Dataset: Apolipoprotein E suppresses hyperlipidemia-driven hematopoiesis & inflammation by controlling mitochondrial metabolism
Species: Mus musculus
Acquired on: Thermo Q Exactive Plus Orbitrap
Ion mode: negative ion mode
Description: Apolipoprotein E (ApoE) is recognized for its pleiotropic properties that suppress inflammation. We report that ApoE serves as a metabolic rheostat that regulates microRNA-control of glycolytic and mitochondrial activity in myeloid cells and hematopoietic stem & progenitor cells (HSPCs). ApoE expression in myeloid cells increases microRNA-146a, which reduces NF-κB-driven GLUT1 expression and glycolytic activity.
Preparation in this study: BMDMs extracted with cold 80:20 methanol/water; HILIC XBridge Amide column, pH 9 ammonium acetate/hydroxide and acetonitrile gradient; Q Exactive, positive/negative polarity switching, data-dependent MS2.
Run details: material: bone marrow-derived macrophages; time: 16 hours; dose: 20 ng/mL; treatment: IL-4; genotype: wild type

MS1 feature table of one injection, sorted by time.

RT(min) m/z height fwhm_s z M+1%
8.63 362.9824 3.9e7 15 1 8
8.63 444.9856 2.5e7 16 1 11
8.63 526.9882 1.6e7 15 1 15
8.63 608.9925 1.0e7 15 1 15
8.63 690.9991 5.8e6 13 1 24
8.63 773.0038 2.4e6 15 1 30
8.63 291.0078 2.3e6 18 1 9
8.63 373.0113 2.1e6 15 - -
8.63 61.2280 1.8e6 7 - -
8.63 455.0144 1.4e6 20 - -
8.65 785.0259 1.3e6 21 1 44
8.68 744.0219 1.4e6 13 1 60
8.73 141.0112 4.4e6 24 - -
8.82 140.9551 2.5e6 39 - -
8.84 181.9664 3.8e6 15 - -
8.84 780.0385 1.8e6 13 1 25
8.84 140.9976 1.4e6 16 - -
8.87 124.0076 1.5e8 15 1 2
8.87 206.0108 4.4e7 15 1 4
8.87 370.0175 9.7e6 13 1 12
8.87 452.0206 9.0e6 13 1 10
8.87 288.0139 8.8e6 13 1 8
8.87 534.0230 6.5e6 13 1 14
8.87 616.0296 5.3e6 13 1 15
8.87 271.0043 4.3e6 11 - -
8.87 698.0341 3.2e6 13 1 19
8.90 210.0387 1.3e7 8 1 8
8.90 292.0419 3.2e6 8 1 11
8.90 374.0455 2.9e6 10 - -
8.90 456.0484 2.3e6 10 1 17
8.90 275.0323 1.9e6 8 - -
8.90 538.0510 1.3e6 10 - -
8.92 128.0355 2.6e7 10 1 5
8.95 181.0721 2.4e7 15 1 6
9.01 61.2283 2.5e6 26 - -
9.09 141.0793 2.4e6 20 - -
9.09 141.0636 1.6e6 21 - -
9.09 838.5532 1.4e6 46 - -
9.11 239.0775 1.2e7 18 1 9
9.11 119.0351 9.9e6 15 1 4
9.11 321.0808 6.2e6 18 1 12
9.11 215.0331 4.1e6 20 1 9
9.11 141.0812 2.0e6 46 - -
9.14 179.0564 3.7e7 18 1 7
9.14 89.0248 1.2e7 26 - -
9.14 716.0466 5.3e6 75 - -
9.14 161.0457 5.0e6 18 - -
9.14 113.0245 3.4e6 16 1 5
9.14 101.0244 2.7e6 20 - -
9.14 71.0140 2.2e6 20 - -
9.14 143.0349 1.9e6 18 - -
9.19 141.1915 4.5e6 29 1 5
9.22 306.0269 1.9e7 173 - -
9.22 140.9717 2.2e6 37 - -
9.25 797.0477 9.2e6 73 - -
9.25 141.0229 6.2e6 170 - -
9.25 635.0439 2.0e6 107 - -
9.25 305.0418 1.5e6 173 - -
9.28 118.9697 7.4e6 65 - -
9.30 141.0112 6.4e6 26 - -
9.30 471.0347 3.1e6 169 - -
9.30 135.0303 2.1e6 8 - -
9.38 119.0351 8.4e6 39 - -
9.38 674.0424 1.4e6 47 - -
9.41 633.0388 4.2e7 107 1 18
9.41 715.0432 2.5e7 75 - -
9.41 307.0279 3.7e6 173 - -
9.41 756.0469 3.3e6 46 - -
9.41 305.0053 1.5e6 171 - -
9.41 756.5486 1.4e6 47 - -
9.44 879.0522 3.8e6 72 1 27
9.47 305.0235 2.0e8 173 - -
9.47 387.0270 1.7e8 171 1 11
9.47 469.0301 1.1e8 169 1 13
9.47 551.0322 7.2e7 107 1 16
9.47 61.2283 2.8e6 46 - -
9.47 838.0515 2.7e6 46 - -
9.47 141.0618 2.1e6 8 - -
9.47 70.3402 1.5e6 72 - -
9.47 797.5496 1.4e6 41 2 141
9.47 717.0484 1.4e6 106 - -
9.47 61.2274 1.4e6 44 - -
9.49 140.9540 2.5e6 29 - -
9.52 60.0171 3.3e6 55 - -
9.55 141.0115 6.4e6 65 - -
9.57 140.9975 1.6e6 18 - -
9.60 140.8444 2.6e6 10 - -
9.60 141.0355 1.5e6 18 - -
9.60 245.0433 1.4e6 8 - -
9.71 140.8418 3.5e6 44 - -
9.71 141.0245 2.8e6 165 - -
9.77 190.0158 7.7e6 16 1 5
9.77 108.0126 3.7e6 16 - -
9.77 354.0225 2.4e6 16 1 11
9.77 436.0257 2.2e6 16 1 14
9.77 518.0283 1.6e6 15 1 19
9.77 600.0324 1.3e6 15 1 16
9.79 286.0605 8.8e6 8 1 9
9.79 334.0502 5.4e6 15 1 10
9.79 416.0535 4.9e6 15 1 13
9.79 141.1914 4.7e6 20 - -
9.79 252.0468 4.4e6 18 1 8
9.79 498.0563 3.4e6 16 1 15
9.79 580.0606 2.7e6 16 1 20
9.79 272.0188 2.5e6 15 - -
9.79 368.0642 2.0e6 10 - -
9.79 662.0649 1.9e6 16 1 17
9.79 308.0425 1.7e6 10 - -
9.79 218.0107 1.4e6 10 - -
9.79 744.0691 1.3e6 15 1 30
9.82 170.0437 1.9e7 16 1 6
9.82 88.0407 1.5e7 11 1 3
9.82 140.9554 2.2e6 15 - -
9.90 88.0407 1.3e7 23 1 3
9.90 119.0351 6.3e6 16 - -
9.90 212.0656 5.1e6 16 1 7
9.90 130.0624 2.6e6 16 - -
9.90 376.0723 2.3e6 16 1 14
9.90 141.0629 2.1e6 31 - -
9.90 294.0686 2.0e6 18 - -
9.90 458.0753 1.6e6 16 - -
9.93 282.0575 3.1e6 13 - -
9.95 200.0543 1.9e7 11 1 5
9.95 118.0511 1.0e7 13 1 5
9.95 364.0610 2.7e6 13 1 13
9.95 446.0642 2.2e6 11 1 16
9.98 141.0217 4.6e6 170 - -
9.98 403.0009 3.1e6 64 - -
9.98 320.9976 3.0e6 52 - -
9.98 225.0243 2.1e6 174 - -
9.98 649.0124 1.8e6 55 - -
9.98 141.0636 1.6e6 7 - -
9.98 528.0667 1.5e6 11 1 24
10.01 143.0213 6.0e6 179 - -
10.01 156.9910 3.1e6 70 - -
10.04 89.0248 3.7e6 96 - -
10.04 141.0794 2.4e6 34 - -
10.04 140.9984 1.3e6 20 - -
10.06 141.0621 2.2e6 24 - -
10.09 141.1916 4.9e6 10 1 5
10.09 140.8418 3.2e6 10 - -
10.09 485.0038 2.9e6 55 1 16
10.09 567.0083 2.0e6 62 - -
10.15 116.9726 1.4e7 24 - -
10.15 61.0180 1.6e6 93 - -
10.17 124.0017 1.7e6 150 - -
10.20 119.0351 7.3e6 23 - -
10.28 498.0563 1.3e6 13 - -
10.31 88.0407 7.7e6 11 - -
10.31 170.0438 6.6e6 15 - -
10.31 156.0281 5.0e6 13 1 5
10.31 402.0379 2.1e6 11 1 10
10.31 320.0347 2.1e6 11 1 13
10.31 416.0535 1.6e6 13 1 16
10.31 484.0405 1.5e6 11 1 18
10.34 141.0118 5.9e6 26 - -
10.34 141.0802 2.5e6 33 - -
10.34 74.0249 2.1e6 13 - -
10.34 334.0502 1.7e6 16 - -
10.34 252.0468 1.5e6 16 - -
10.39 140.9531 1.9e6 15 - -
10.42 119.0351 6.9e6 13 - -
10.44 473.0749 7.8e6 15 1 20
10.44 719.0882 2.5e6 15 1 25
10.47 145.0620 4.5e7 15 1 6
10.47 227.0652 4.3e7 15 1 7
10.47 309.0685 1.4e7 15 1 10
10.47 391.0718 1.2e7 15 1 12
10.47 555.0793 5.9e6 15 1 19
10.47 127.0515 3.9e6 15 - -
10.47 801.0928 1.8e6 13 1 30
10.47 313.1133 1.7e6 10 1 14
10.50 637.0838 4.2e6 15 1 17
10.50 316.1172 3.6e6 13 1 16
10.50 480.1235 1.6e6 13 1 14
10.53 398.1205 1.7e6 13 1 15
10.55 116.9726 1.1e7 18 - -
10.55 141.1914 4.7e6 10 1 4
10.55 140.8417 3.8e6 10 - -
10.58 154.0625 2.5e6 16 - -
10.61 117.0195 1.1e7 8 1 3
10.61 186.0387 5.5e6 15 1 5
10.61 303.0079 3.4e6 10 - -
10.61 199.0228 3.2e6 8 - -
10.61 141.0631 2.1e6 15 - -
10.61 467.0143 1.4e6 8 - -
10.63 221.0046 4.8e6 8 1 6
10.63 104.0354 2.1e6 15 - -
10.63 385.0114 2.0e6 8 1 12
10.63 141.0367 1.4e6 13 - -
10.74 119.0351 7.0e6 13 - -
10.74 140.9550 2.5e6 23 - -
10.77 141.0115 6.2e6 38 - -
10.80 224.0236 1.1e7 174 - -
10.82 60.0171 4.1e6 73 - -
10.85 141.0171 8.0e8 179 1 4
10.85 214.0489 6.9e6 15 1 7
10.85 296.0521 2.3e6 16 - -
10.85 378.0556 1.6e6 13 - -
10.93 60.0172 3.9e6 10 - -
10.93 141.0788 2.2e6 16 - -
10.96 223.0203 1.8e8 174 - -
10.96 61.2283 2.2e6 59 - -
10.99 141.0119 5.4e6 34 - -
11.04 140.9554 2.3e6 11 - -
11.07 146.0460 3.3e7 11 1 5
11.07 250.0312 1.4e7 11 1 7
11.07 228.0493 9.6e6 11 1 8
11.07 332.0346 8.8e6 11 1 11
11.07 168.0281 8.4e6 11 1 6
11.07 578.0450 6.2e6 11 1 17
11.07 128.0355 2.6e6 15 - -
11.07 824.0586 1.6e6 11 1 29
11.10 414.0380 6.6e6 13 1 13
11.10 496.0407 6.4e6 13 1 14
11.10 660.0494 4.4e6 13 1 22
11.10 742.0537 3.2e6 13 1 28
11.10 140.8443 2.2e6 13 - -
11.10 140.9712 2.0e6 13 - -
11.12 141.0262 2.2e6 44 - -
11.18 140.9730 1.8e6 11 - -
11.21 141.0114 5.6e6 28 - -
11.21 141.0629 2.2e6 8 - -
11.23 140.9538 2.9e6 20 - -
11.31 133.0145 2.5e6 26 - -
11.34 239.0775 2.0e7 13 1 9
11.37 179.0564 1.1e7 13 1 5
11.37 141.0805 2.8e6 31 - -
11.37 482.0251 2.6e6 15 1 15
11.37 564.0294 2.3e6 13 1 15
11.37 141.0631 2.2e6 11 - -
11.37 646.0340 2.1e6 13 1 17
11.37 728.0385 1.6e6 10 - -
11.40 400.0223 3.1e6 13 1 11
11.40 140.9543 2.6e6 10 - -
11.40 140.9711 2.2e6 18 - -
11.45 236.0155 8.5e6 15 1 6
11.45 214.0336 5.1e6 16 1 6
11.45 318.0189 4.9e6 16 1 7
11.45 141.0120 4.2e6 20 - -
11.48 132.0305 2.2e7 16 1 4
11.48 61.0180 2.4e6 75 - -
11.53 308.0992 1.3e6 10 1 13
11.56 89.0248 5.7e6 10 - -
11.56 301.0521 4.0e6 17 1 9
11.59 265.0752 5.1e6 23 1 8
11.59 60.0171 4.5e6 39 - -
11.61 179.0385 6.8e6 26 1 5
11.61 119.0172 5.0e6 33 1 4
11.61 221.0310 2.6e6 18 1 4
11.61 128.0356 1.9e6 15 - -
11.64 88.0407 5.3e6 26 - -
11.67 247.0938 1.4e6 10 1 8
11.70 130.0876 4.9e6 379 - -
11.70 61.0181 2.4e6 12 - -
11.75 321.1309 1.8e6 13 1 12
11.81 119.0351 1.1e7 129 - -
11.81 225.0996 2.7e6 13 1 8
11.84 128.0356 2.2e6 12 - -
11.86 89.0248 7.9e6 7 - -
11.89 307.1152 7.7e6 13 1 12
11.89 156.9911 6.2e6 69 - -
11.89 171.0067 3.8e6 12 1 3
11.92 89.0248 7.6e6 12 - -
11.95 60.0171 4.2e6 17 - -
12.00 116.9727 3.4e6 8 - -
12.09 89.0248 8.9e6 12 - -
12.20 662.1052 3.4e6 12 1 23
12.20 172.9582 3.0e6 15 - -
12.20 196.9946 1.4e6 13 1 3
12.23 323.0293 5.4e6 12 1 9
12.23 606.0760 3.1e6 10 1 18
12.23 173.0045 2.6e6 25 - -
12.23 61.0180 2.4e6 143 - -
12.23 302.5341 1.7e6 8 2 20
12.31 65.0145 1.4e6 66 - -
12.34 89.0248 9.0e6 44 - -
12.37 60.0172 4.0e6 22 - -
12.42 88.0408 4.1e6 22 - -
12.45 96.9601 1.0e7 5 - -
12.45 208.9349 2.1e6 20 - -
12.48 133.0145 2.5e7 7 1 4
12.48 203.0565 3.3e6 7 - -
12.48 149.0094 2.6e6 5 - -
12.48 191.0201 2.1e6 5 - -
12.48 219.0513 1.8e6 5 - -
12.48 194.9062 1.8e6 7 - -
12.51 134.8949 4.4e6 7 - -
12.51 613.1440 1.7e6 10 1 22
12.51 200.9454 1.4e6 14 - -
12.54 96.9601 1.2e8 5 1 0
12.54 174.9378 5.6e6 14 - -
12.54 252.9150 2.5e6 9 - -
12.57 216.9097 8.8e6 9 - -
12.57 178.9635 5.8e6 14 1 2
12.60 96.9601 1.4e8 10 1 0
12.60 194.9278 1.0e8 10 1 0
12.60 195.9272 1.4e6 10 - -
12.62 88.0408 3.6e6 20 - -
12.62 96.9694 2.6e6 7 - -
12.65 78.9594 6.7e6 5 - -
12.68 307.9964 6.1e6 8 1 4
12.68 329.9785 1.8e6 8 - -
12.71 210.0288 9.1e7 12 1 4
12.71 78.9594 1.2e7 8 - -
12.71 232.0107 9.0e6 12 1 5
12.71 96.9694 8.9e6 13 - -
12.71 421.0652 7.7e6 8 1 9
12.71 192.0183 5.1e6 10 1 4
12.71 60.0172 3.9e6 7 1 2
12.71 443.0472 2.0e6 10 1 8
12.71 120.9810 1.8e6 12 - -
12.71 288.0061 1.5e6 10 - -
12.74 157.0145 1.2e7 12 1 6
12.74 131.0352 1.9e6 12 1 4
12.76 175.0251 1.3e8 12 1 7
12.76 225.0077 1.4e6 10 - -
12.79 189.0408 3.7e7 12 1 8
12.79 133.0145 1.7e7 15 1 4
12.79 60.0171 4.6e6 8 - -
12.82 117.0195 1.4e7 8 1 3
12.82 112.0518 9.6e6 37 1 4
12.82 209.0094 3.8e6 7 1 8
12.82 154.0277 3.6e6 15 1 3
12.82 565.0499 1.3e6 12 1 18
12.85 161.0094 4.2e6 8 1 5
12.85 128.0356 2.4e6 69 - -
12.93 89.0248 8.3e6 8 - -
12.93 223.0203 2.1e6 45 1 6
12.93 250.9819 1.5e6 15 - -
13.10 131.0352 5.2e6 10 1 5
13.10 222.0152 2.9e6 20 - -
13.13 140.0121 4.0e7 18 - -
13.13 175.0251 3.2e6 10 1 6
13.13 78.9594 2.6e6 18 - -
13.13 128.0356 2.4e6 22 - -
13.15 60.0171 3.8e6 10 - -
13.18 89.0248 8.3e6 27 - -
13.21 426.0231 1.9e6 17 1 9
13.21 205.0356 1.8e6 15 1 7
13.32 65.0145 1.3e6 25 - -
13.38 89.0248 8.2e6 8 - -
13.44 88.0408 3.2e6 29 - -
13.49 89.0248 8.0e6 12 - -
13.49 128.0356 2.1e6 19 - -
13.61 191.0201 3.9e7 22 1 7
13.69 60.0171 4.0e6 37 - -
13.69 96.9697 2.3e6 24 - -
13.77 242.0802 1.1e7 18 1 7
13.77 133.0145 7.8e6 30 1 4
13.77 156.9911 6.6e6 113 - -
13.80 168.0434 4.3e6 18 1 3
13.80 65.0145 1.4e6 30 - -
13.86 88.0408 3.0e6 10 - -
13.89 61.9883 1.4e6 17 - -
13.91 89.0248 8.2e6 12 - -
13.91 96.9697 2.5e6 69 - -
13.94 60.0172 3.6e6 10 - -
13.94 128.0356 2.5e6 52 - -
14.05 88.0408 3.0e6 15 - -
14.08 89.0248 8.3e6 10 - -
14.14 60.0172 3.7e6 10 1 1
14.17 89.0248 7.7e6 10 - -
14.37 60.0171 3.7e6 5 - -
14.48 89.0248 7.9e6 22 - -
14.48 208.9349 6.6e6 67 - -
14.54 191.0201 1.7e7 15 1 6
14.54 505.9891 5.5e6 23 1 10
14.54 60.0171 3.9e6 52 1 1
14.54 201.0258 1.7e6 27 1 9
14.56 131.0828 1.2e7 25 1 5
14.59 133.0145 7.3e6 23 1 4
14.59 173.1047 3.7e6 23 1 6
14.59 165.0196 2.3e6 79 - -
14.59 140.0121 1.8e6 22 - -
14.65 210.9319 2.5e6 67 - -
14.65 145.0984 1.4e6 5 - -
14.67 89.0248 7.6e6 7 - -
14.70 61.9883 1.6e6 49 - -
14.76 88.0408 2.6e6 12 - -
14.87 145.0985 3.2e7 23 1 5
14.93 89.0248 8.2e6 23 - -
14.98 196.9946 2.8e6 8 1 2
14.98 267.0150 2.4e6 8 1 10
15.01 191.0201 2.3e7 10 1 7
15.01 305.0692 1.8e7 8 2 24
15.01 611.1486 1.0e7 10 1 25
15.01 128.0356 2.5e6 37 - -
15.06 89.0248 8.4e6 5 - -
15.06 88.0408 2.6e6 12 - -
15.15 61.9883 1.5e6 17 - -
15.18 88.0408 2.6e6 12 - -
15.32 89.0248 7.3e6 8 - -
15.37 60.0171 3.8e6 58 - -
15.37 482.9621 1.5e6 14 1 10
15.40 89.0248 7.9e6 25 - -
15.60 89.0248 7.9e6 9 - -
15.60 88.0408 2.4e6 12 - -
15.60 128.0356 2.4e6 46 - -
15.74 96.9698 2.3e6 22 - -
